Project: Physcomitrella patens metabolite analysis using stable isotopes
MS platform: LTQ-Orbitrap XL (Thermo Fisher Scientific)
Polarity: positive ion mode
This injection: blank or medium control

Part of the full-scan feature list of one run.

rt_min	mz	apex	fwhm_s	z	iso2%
23.40	578.699	3.0e3	30	-	-
23.40	445.174	2.9e3	96	-	-
23.52	261.149	3.0e3	169	-	-
23.57	519.139	7.6e3	142	-	-
23.61	578.926	3.2e3	25	-	-
23.65	217.191	1.1e4	18	-	-
23.69	258.170	4.9e3	48	-	-
23.69	171.152	3.1e3	48	-	-
23.74	268.212	5.8e3	25	-	-
23.78	296.243	6.7e3	23	-	-
23.78	152.017	6.0e3	35	-	-
23.78	229.125	6.0e3	163	-	-
23.78	273.167	4.2e3	23	-	-
23.78	247.136	3.1e3	157	-	-
23.82	112.018	2.2e4	30	-	-
23.82	110.522	1.5e4	48	-	-
23.82	186.959	7.4e3	33	-	-
23.82	213.112	5.2e3	40	-	-
23.82	578.842	4.2e3	25	-	-
23.82	464.358	3.9e3	323	-	-
23.86	539.146	3.1e3	285	-	-
23.90	278.178	3.4e3	159	-	-
23.94	338.066	2.9e3	115	-	-
23.99	385.204	3.1e3	258	-	-
23.99	158.005	3.0e3	15	-	-
24.03	152.017	6.9e3	30	-	-
24.03	428.249	4.7e3	17	-	-
24.03	249.170	4.0e3	65	-	-
24.03	292.194	4.0e3	138	-	-
24.03	295.212	2.9e3	50	-	-
24.07	112.018	2.8e4	28	-	-
24.07	228.986	7.1e3	40	-	-
24.07	158.964	3.1e3	15	-	-
24.11	303.884	8.0e3	20	-	-
24.15	149.956	8.0e3	10	-	-
24.15	139.988	3.5e3	55	-	-
24.24	392.228	3.3e3	58	-	-
24.28	578.632	3.1e3	86	-	-
24.32	348.347	3.1e3	28	-	-
24.36	245.157	4.6e3	101	-	-
24.36	167.107	3.4e3	71	-	-
24.40	202.144	8.1e3	13	-	-
24.40	424.218	6.7e3	13	-	-
24.45	324.202	5.8e3	126	-	-
24.45	197.636	4.6e3	48	-	-
24.53	186.959	8.8e3	41	-	-
24.53	308.207	3.4e3	214	-	-
24.53	102.536	3.3e3	71	-	-
24.57	243.141	6.1e3	172	-	-
24.57	127.039	3.6e3	40	-	-
24.57	194.118	3.2e3	459	-	-
24.57	258.206	3.2e3	43	-	-
24.57	244.154	3.0e3	111	-	-
24.57	578.587	3.0e3	18	-	-
24.62	261.151	3.2e3	48	-	-
24.62	352.197	3.1e3	46	-	-
24.70	200.991	3.6e3	10	-	-
24.74	110.522	1.4e4	23	-	-
24.74	183.988	5.3e3	18	-	-
24.74	184.112	3.6e3	116	-	-
24.74	578.502	3.2e3	28	-	-
24.74	230.175	3.1e3	251	-	-
24.79	161.469	2.9e3	28	-	-
24.83	149.956	1.8e4	20	-	-
24.83	303.884	1.5e4	10	-	-
24.83	170.469	1.1e4	10	-	-
24.83	228.986	7.7e3	41	-	-
24.83	186.953	6.2e3	33	-	-
24.83	367.194	5.6e3	18	-	-
24.83	280.175	3.8e3	93	-	-
24.83	271.087	3.1e3	99	-	-
24.83	112.519	3.0e3	28	-	-
24.87	186.961	3.0e3	51	-	-
24.91	187.115	1.1e4	139	-	-
24.96	110.522	1.2e4	30	-	-
24.96	294.191	7.0e3	63	-	-
24.96	266.160	4.2e3	43	-	-
24.96	238.165	4.2e3	38	-	-
25.00	200.991	4.1e3	41	-	-
25.00	266.196	3.2e3	61	-	-
25.04	153.091	3.1e3	81	-	-
25.04	253.143	3.0e3	48	-	-
25.12	260.089	5.3e3	63	-	-
25.12	271.154	4.5e3	30	-	-
25.12	118.086	3.2e3	58	-	-
25.12	261.150	3.2e3	114	-	-
25.12	244.191	2.9e3	136	-	-
25.12	578.516	2.9e3	38	-	-
25.12	328.285	2.9e3	18	-	-
25.17	109.101	4.9e3	20	-	-
25.17	289.165	3.0e3	101	-	-
25.21	127.112	7.1e3	13	-	-
25.21	145.122	5.2e3	15	-	-
25.21	285.066	3.2e3	10	-	-
25.21	578.684	2.9e3	30	-	-
25.25	343.118	9.4e3	10	-	-
25.25	221.138	4.3e3	35	-	-
25.29	152.477	3.5e3	126	-	-
25.29	225.185	3.0e3	38	-	-
25.33	177.112	2.1e4	13	-	-
25.33	194.139	6.4e3	13	-	-
25.33	228.986	5.2e3	28	-	-
25.33	197.628	4.3e3	51	-	-
25.38	197.631	4.9e3	78	-	-
25.38	557.172	3.6e3	280	-	-
25.38	102.536	2.9e3	18	-	-
25.42	324.069	5.4e3	33	-	-
25.42	338.066	4.2e3	28	-	-
25.42	344.243	3.2e3	109	-	-
25.42	123.080	3.0e3	101	-	-
25.46	167.055	2.4e4	20	-	-
25.46	278.046	2.2e4	68	1	-
25.46	250.051	1.7e4	35	-	-
25.46	237.019	1.6e4	68	-	-
25.46	283.024	1.4e4	98	-	-
25.46	150.044	1.1e4	15	-	-
25.46	152.017	1.0e4	18	-	-
25.46	333.104	8.5e3	12	-	-
25.46	315.093	7.4e3	15	-	-
25.46	320.031	6.7e3	25	-	-
25.46	144.031	6.1e3	20	-	-
25.46	266.972	5.4e3	23	-	-
25.46	113.017	5.3e3	48	-	-
25.46	384.020	5.0e3	10	-	-
25.46	184.082	4.4e3	20	-	-
25.46	279.004	4.0e3	20	-	-
25.46	191.071	3.6e3	18	-	-
25.46	267.969	3.6e3	13	-	-
25.50	149.956	2.4e4	13	-	-
25.50	303.884	2.4e4	10	-	-
25.50	170.469	1.4e4	13	-	-
25.50	305.004	1.0e4	18	-	-
25.50	197.993	7.5e3	23	-	-
25.50	406.924	7.3e3	25	-	-
25.50	325.009	6.8e3	18	-	-
25.50	291.975	6.6e3	15	-	-
25.50	494.260	6.3e3	13	-	-
25.50	186.953	5.8e3	10	-	-
25.50	258.887	5.7e3	13	-	-
25.50	211.133	5.7e3	83	-	-
25.50	409.085	5.1e3	23	-	-
25.50	200.991	5.0e3	30	-	-
25.50	477.233	4.9e3	13	-	-
25.50	300.025	4.9e3	20	-	-
25.50	260.993	4.4e3	15	-	-
25.50	283.983	4.4e3	15	-	-
25.50	112.520	4.2e3	18	-	-
25.50	186.948	2.9e3	15	-	-
25.54	149.060	7.9e3	10	-	-
25.54	130.522	2.9e3	45	-	-
25.59	368.228	3.4e3	119	-	-
25.63	246.170	9.6e3	40	-	-
25.63	272.149	3.7e3	35	-	-
25.67	201.112	3.9e3	53	-	-
25.71	183.988	5.1e3	74	-	-
25.71	286.165	3.7e3	45	-	-
25.76	466.265	1.1e4	13	-	-
25.76	300.181	3.8e3	61	-	-
25.76	472.257	3.7e3	192	-	-
25.76	218.139	3.3e3	30	-	-
25.76	143.040	3.1e3	170	-	-
25.80	204.967	2.0e4	28	-	-
25.80	345.060	1.2e4	10	-	-
25.80	524.140	1.0e4	10	-	-
25.80	228.986	1.0e4	23	-	-
25.80	176.972	9.3e3	28	-	-
25.80	171.102	6.5e3	48	-	-
25.80	250.991	5.4e3	35	-	-
25.80	306.892	4.5e3	18	-	-
25.80	245.993	3.9e3	46	-	-
25.80	406.243	3.1e3	15	-	-
25.84	200.996	1.2e4	28	-	-
25.84	508.188	3.0e3	150	-	-
25.84	230.175	3.0e3	142	-	-
25.88	197.631	4.4e3	25	-	-
25.88	202.144	4.3e3	18	-	-
25.92	186.981	8.6e3	23	-	-
25.92	304.892	6.6e3	30	-	-
25.92	307.053	3.9e3	28	-	-
25.92	578.524	3.4e3	23	-	-
25.97	184.986	2.3e4	23	-	-
25.97	258.887	1.9e4	10	-	-
25.97	170.469	1.4e4	18	-	-
25.97	313.107	1.1e4	10	-	-
25.97	228.986	7.3e3	15	-	-
25.97	185.117	5.7e3	23	-	-
25.97	242.035	5.2e3	46	-	-
25.97	139.988	5.2e3	15	-	-
25.97	234.977	3.8e3	48	-	-
25.97	464.129	3.2e3	214	-	-
25.97	286.881	3.1e3	15	-	-
26.01	245.988	2.5e4	99	-	-
26.01	289.043	2.5e4	114	1	-
26.01	100.510	1.2e4	20	-	-
26.01	111.522	9.1e3	23	-	-
26.01	112.520	3.7e3	23	-	-
26.01	218.024	3.5e3	93	-	-
26.05	223.988	1.2e4	1369	-	-
26.05	1101.695	4.5e3	13	1	-
26.05	141.952	4.1e3	63	-	-
26.09	247.144	5.2e3	10	-	-
26.13	107.070	2.0e4	15	-	-
26.13	208.191	1.5e4	15	-	-
26.13	194.175	7.0e3	13	-	-
26.13	568.192	5.9e3	160	1	-
26.13	169.122	4.0e3	287	-	-
26.13	101.096	3.8e3	30	-	-
26.13	578.571	3.7e3	13	-	-
26.18	448.273	2.9e3	35	-	-
26.26	228.986	3.4e3	15	-	-
26.26	538.148	3.3e3	173	-	-
26.35	179.064	6.9e3	174	-	-
26.35	145.134	3.1e3	38	-	-
26.39	224.128	4.0e3	208	-	-
26.39	271.152	2.9e3	55	-	-
26.43	112.018	1.7e4	15	-	-
26.43	288.181	7.4e3	83	-	-
26.43	100.076	3.4e3	304	-	-
26.43	207.985	3.2e3	185	-	-
26.43	147.031	3.1e3	73	-	-
26.47	115.075	3.1e3	46	-	-
26.51	101.060	3.1e3	131	-	-
26.56	309.227	1.6e4	43	1	-
26.56	326.254	1.0e4	36	1	-
26.56	274.165	7.5e3	46	-	-
26.56	252.181	4.8e3	41	-	-
26.60	235.154	9.7e3	28	-	-
26.60	257.138	4.9e3	53	-	-
26.64	228.986	4.2e3	66	-	-
26.64	110.021	3.6e3	48	-	-
26.64	280.212	2.9e3	33	-	-
26.69	112.018	1.9e4	13	-	-
26.69	419.316	3.0e3	43	-	-
26.73	342.300	4.6e3	962	-	-
26.73	144.982	3.4e3	292	-	-
26.77	303.086	1.1e4	10	-	-
26.77	260.089	8.3e3	101	-	-
26.77	578.622	4.6e3	17	-	-
26.81	188.633	3.5e3	94	-	-
26.81	259.172	3.5e3	139	-	-
26.81	228.159	3.0e3	30	-	-
26.85	229.141	2.4e4	15	-	-
26.85	112.018	1.9e4	10	-	-
26.85	207.163	1.7e4	10	-	-
26.85	207.154	1.2e4	10	-	-
26.85	224.191	1.2e4	10	-	-
26.85	224.180	8.6e3	10	-	-
26.85	198.149	8.0e3	10	-	-
26.85	294.228	5.7e3	20	-	-
26.85	188.616	3.3e3	48	-	-
26.85	188.622	3.1e3	376	-	-
26.85	188.635	3.0e3	340	-	-
26.89	216.159	3.1e4	12	-	-
26.89	133.086	1.6e4	15	-	-
26.89	145.122	1.4e4	12	-	-
26.89	260.186	7.5e3	20	-	-
26.89	245.115	6.7e3	15	-	-
26.89	186.959	5.9e3	27	-	-
26.89	306.076	5.0e3	10	-	-
26.89	280.248	4.6e3	15	-	-
26.89	188.636	3.4e3	245	-	-
26.89	188.622	3.3e3	145	-	-
26.89	188.640	3.1e3	142	-	-
26.89	188.632	3.1e3	637	-	-
26.93	186.953	4.7e3	30	-	-
26.93	173.117	3.9e3	50	-	-
26.97	185.117	5.0e3	150	-	-
27.10	112.018	2.0e4	66	-	-
27.10	301.183	3.3e3	43	-	-
27.10	287.149	3.1e3	97	-	-
27.10	266.196	3.0e3	171	-	-
27.14	183.988	4.8e3	56	-	-
27.14	185.154	3.1e3	107	-	-
27.14	200.991	2.9e3	36	-	-
27.18	110.522	1.2e4	38	-	-
27.18	583.206	3.0e3	257	-	-
27.23	274.201	8.5e3	53	-	-
27.23	197.633	4.4e3	97	-	-
27.23	141.091	4.4e3	876	-	-
27.23	237.149	3.2e3	53	-	-
27.23	260.149	3.0e3	46	-	-
27.23	292.194	3.0e3	203	-	-
27.27	204.027	9.2e3	163	-	-
27.27	387.144	7.6e3	10	-	-
27.27	234.977	3.0e3	117	-	-
27.31	262.165	6.4e3	68	-	-
27.35	145.035	3.5e3	154	-	-
27.40	304.212	8.0e3	21	-	-
27.40	111.117	5.5e3	20	-	-
27.44	290.196	9.8e3	79	1	-
27.44	127.506	6.9e3	66	-	-
27.44	275.167	3.3e3	94	-	-
27.44	147.138	2.9e3	15	-	-
27.48	129.127	1.9e4	15	-	-
27.53	268.212	1.1e4	13	-	-
27.53	228.986	4.2e3	49	-	-
27.57	186.959	5.8e3	51	-	-
27.57	320.225	3.7e3	139	-	-
27.57	130.050	3.6e3	99	-	-
27.61	119.514	2.9e3	20	-	-
27.65	272.186	5.0e3	67	-	-
27.65	271.190	3.4e3	61	-	-
27.69	257.157	6.6e3	194	-	-
27.74	186.953	4.3e3	18	-	-
27.74	245.993	3.6e3	33	-	-
27.78	130.522	3.6e3	155	-	-
27.78	102.536	3.1e3	139	-	-
27.91	110.522	8.7e3	18	-	-
27.91	507.165	7.4e3	18	-	-
27.91	300.180	3.0e3	31	-	-
27.95	183.078	1.3e4	13	-	-
27.95	183.987	3.2e3	26	-	-
27.95	472.257	3.1e3	98	-	-
27.99	371.225	1.0e4	287	-	-
27.99	244.154	4.4e3	62	-	-
27.99	578.628	3.0e3	33	-	-
28.04	252.181	3.0e3	26	-	-
28.08	262.201	4.0e3	46	-	-
28.08	138.055	3.2e3	178	-	-
28.17	110.522	8.4e3	18	-	-
28.21	257.138	3.1e3	106	-	-
28.30	477.154	1.3e4	15	1	-
28.30	201.130	1.1e4	148	-	-
28.38	329.102	1.3e4	13	-	-
28.42	303.884	2.1e4	10	-	-
28.42	156.966	1.7e4	10	-	-
28.42	197.993	5.1e3	15	-	-
28.42	228.986	4.9e3	26	-	-
28.42	246.134	3.9e3	44	-	-
28.42	188.960	3.3e3	13	-	-
28.47	183.988	4.3e3	52	-	-
28.60	112.018	1.5e4	10	-	-
28.64	253.180	2.9e3	181	-	-
28.72	477.154	1.6e4	15	1	-
28.72	102.536	3.3e3	57	-	-
28.77	110.522	8.2e3	16	-	-
28.90	318.227	1.2e4	34	1	-
28.90	450.288	3.3e3	300	-	-
28.90	233.983	3.1e3	26	-	-
28.94	112.018	1.9e4	18	-	-
28.94	245.993	4.0e3	18	-	-
28.94	296.207	3.9e3	49	-	-
28.94	170.469	3.8e3	13	-	-
28.94	228.986	3.7e3	39	-	-
28.98	274.201	8.1e3	18	-	-
28.98	279.180	4.1e3	31	-	-
28.98	215.128	3.3e3	95	-	-
28.98	122.096	3.2e3	188	-	-
28.98	153.127	3.1e3	41	-	-
28.98	379.287	2.9e3	44	-	-
29.07	369.209	8.1e3	378	-	-
29.07	348.238	5.8e3	83	-	-
29.07	387.220	4.8e3	384	-	-
29.07	276.217	4.0e3	28	-	-
29.11	232.191	5.9e3	10	-	-
29.11	144.982	3.1e3	173	-	-
29.20	239.128	3.5e3	134	-	-
29.20	273.188	3.1e3	225	-	-
29.24	212.165	2.4e4	10	-	-
29.24	275.233	1.1e4	10	-	-
29.24	283.225	3.1e3	113	-	-
29.24	118.042	3.1e3	70	-	-
29.28	110.522	9.8e3	34	-	-
29.28	384.296	6.3e3	44	-	-
29.33	273.170	7.1e3	28	-	-
29.33	183.988	4.6e3	23	-	-
29.41	169.977	1.0e4	57	-	-
29.41	713.494	4.0e3	331	-	-
29.45	184.986	2.1e4	21	-	-
29.45	170.469	1.3e4	13	-	-
29.45	111.522	9.7e3	21	-	-
29.45	258.886	9.4e3	15	-	-
29.45	176.972	9.3e3	28	-	-
29.45	225.987	8.9e3	18	-	-
29.45	228.986	7.1e3	33	-	-
29.45	139.988	4.4e3	26	-	-
29.45	145.930	4.3e3	64	-	-
29.45	190.951	3.8e3	39	-	-
29.45	230.984	3.0e3	75	-	-
29.50	149.956	2.4e4	15	-	-
29.50	100.510	1.0e4	23	-	-
29.50	494.812	5.2e3	15	-	-
29.50	113.017	4.8e3	59	-	-
29.50	472.250	3.3e3	23	-	-
29.54	478.265	4.2e3	18	-	-
29.54	397.191	3.0e3	21	-	-
29.58	186.952	6.5e3	26	-	-
29.58	424.254	2.9e3	36	-	-
29.67	325.249	7.9e3	10	-	-
29.67	288.217	5.5e3	21	-	-
29.67	306.209	3.6e3	16	-	-
29.71	332.207	8.7e3	292	-	-
29.71	346.222	8.4e3	380	-	-
29.71	271.172	5.5e3	292	-	-
29.76	389.235	4.5e3	338	-	-
29.76	289.183	2.9e3	137	-	-
29.80	578.831	3.2e3	16	-	-
29.84	110.522	8.7e3	44	-	-
29.84	171.101	4.0e3	461	-	-
29.84	330.227	3.5e3	170	-	-
